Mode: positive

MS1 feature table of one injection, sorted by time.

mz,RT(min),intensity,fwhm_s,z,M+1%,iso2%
102.019,4.47,8.2e0,4,-,-,-
186.956,4.48,2.4e1,4,-,-,-
611.160,4.48,2.0e1,4,-,-,-
159.967,4.48,1.5e1,3,-,-,-
143.963,4.48,8.1e0,5,-,-,-
117.939,4.49,1.0e1,8,-,-,-
111.522,4.49,4.1e0,7,-,-,-
687.557,4.50,2.0e0,5,-,-,-
114.972,4.51,1.1e1,6,-,-,-
760.236,4.51,3.0e0,4,-,-,-
145.941,4.52,1.1e1,5,-,-,-
597.170,4.52,9.1e0,3,-,-,-
581.167,4.52,8.1e0,5,-,-,-
779.060,4.52,5.1e0,3,-,-,-
137.989,4.52,4.1e0,5,-,-,-
777.083,4.52,2.0e1,3,-,-,-
156.970,4.52,1.2e1,6,-,-,-
668.167,4.52,5.1e0,3,-,-,-
460.293,4.52,2.0e0,4,-,-,-
579.172,4.53,3.2e1,5,-,-,-
117.939,4.53,1.0e1,8,-,-,-
115.970,4.54,1.1e1,5,-,-,-
117.973,4.54,3.5e0,5,-,-,-
116.977,4.54,3.0e0,7,-,-,-
279.174,4.55,3.2e1,4,-,-,-
159.964,4.55,1.2e1,4,-,-,-
130.003,4.56,8.1e0,4,-,-,-
143.969,4.56,7.1e0,6,-,-,-
140.992,4.56,5.1e0,4,-,-,-
158.007,4.57,1.6e1,7,-,-,-
141.961,4.57,3.4e1,3,-,-,-
112.018,4.57,1.6e1,11,-,-,-
114.972,4.57,1.0e1,5,-,-,-
154.991,4.58,1.2e1,8,-,-,-
116.977,4.58,3.0e0,7,-,-,-
391.276,4.58,3.0e0,6,-,-,-
788.223,4.59,1.3e1,5,-,-,-
626.196,4.59,1.2e1,4,-,-,-
111.516,4.59,5.1e0,4,-,-,-
125.969,4.60,3.0e0,6,-,-,-
169.982,4.61,1.3e1,8,-,-,-
159.963,4.61,8.6e0,3,-,-,-
142.964,4.61,6.1e0,7,-,-,-
179.990,4.61,2.0e0,4,-,-,-
163.137,4.62,1.9e1,3,-,-,-
100.510,4.62,9.1e0,5,-,-,-
110.519,4.62,4.1e0,5,-,-,-
112.520,4.62,2.0e0,3,-,-,-
115.966,4.63,1.1e1,16,-,-,-
139.993,4.63,6.1e0,5,-,-,-
694.341,4.63,2.0e0,4,-,-,-
577.173,4.63,1.5e1,8,-,-,-
195.920,4.63,3.0e0,6,-,-,-
670.166,4.64,1.4e1,2,-,-,-
137.061,4.65,2.1e1,4,-,-,-
313.139,4.68,1.5e1,3,-,-,-
332.165,4.68,1.1e1,3,-,-,-
117.966,4.68,4.1e0,4,-,-,-
229.985,4.69,9.2e0,4,-,-,-
137.068,4.69,3.0e0,5,-,-,-
143.042,4.70,3.0e0,4,-,-,-
1043.812,4.70,2.0e0,5,-,-,-
236.940,4.71,5.1e0,5,-,-,-
595.179,4.72,2.9e1,11,1,41,-
111.983,4.72,1.5e1,7,-,-,-
258.883,4.73,6.1e0,7,-,-,-
111.521,4.73,4.1e0,5,-,-,-
186.959,4.74,3.3e1,8,-,-,-
158.004,4.74,1.8e1,5,-,-,-
110.021,4.74,1.5e1,36,-,-,-
130.013,4.74,1.0e1,7,-,-,-
140.992,4.74,5.1e0,6,-,-,-
340.073,4.74,5.1e0,4,-,-,-
102.509,4.74,3.0e0,6,-,-,-
339.085,4.74,3.4e1,3,-,-,-
655.196,4.74,2.3e1,4,-,-,-
112.017,4.74,2.1e1,13,-,-,-
271.076,4.74,2.0e0,5,-,-,-
321.060,4.76,2.6e1,3,-,-,-
117.941,4.76,8.5e0,5,-,-,-
100.508,4.77,1.0e1,7,-,-,-
639.157,4.77,3.0e0,4,-,-,-
588.097,4.78,2.0e0,3,-,-,-
110.018,4.79,1.4e1,5,-,-,-
169.983,4.79,9.1e0,4,-,-,-
184.981,4.80,7.1e0,4,-,-,-
144.984,4.80,2.0e0,5,-,-,-
577.166,4.82,2.8e1,10,-,-,-
143.964,4.82,1.4e1,5,-,-,-
113.023,4.82,4.1e0,5,-,-,-
112.959,4.83,9.1e0,10,-,-,-
131.974,4.84,5.1e0,5,-,-,-
829.170,4.85,1.4e1,4,-,-,-
815.197,4.85,1.4e1,3,-,-,-
783.160,4.85,1.4e1,5,-,-,-
743.760,4.85,1.0e1,3,-,-,-
241.895,4.85,4.1e0,3,-,-,-
112.518,4.85,3.0e0,4,-,-,-
648.083,4.86,3.2e1,4,-,-,-
797.682,4.86,2.6e1,3,-,-,-
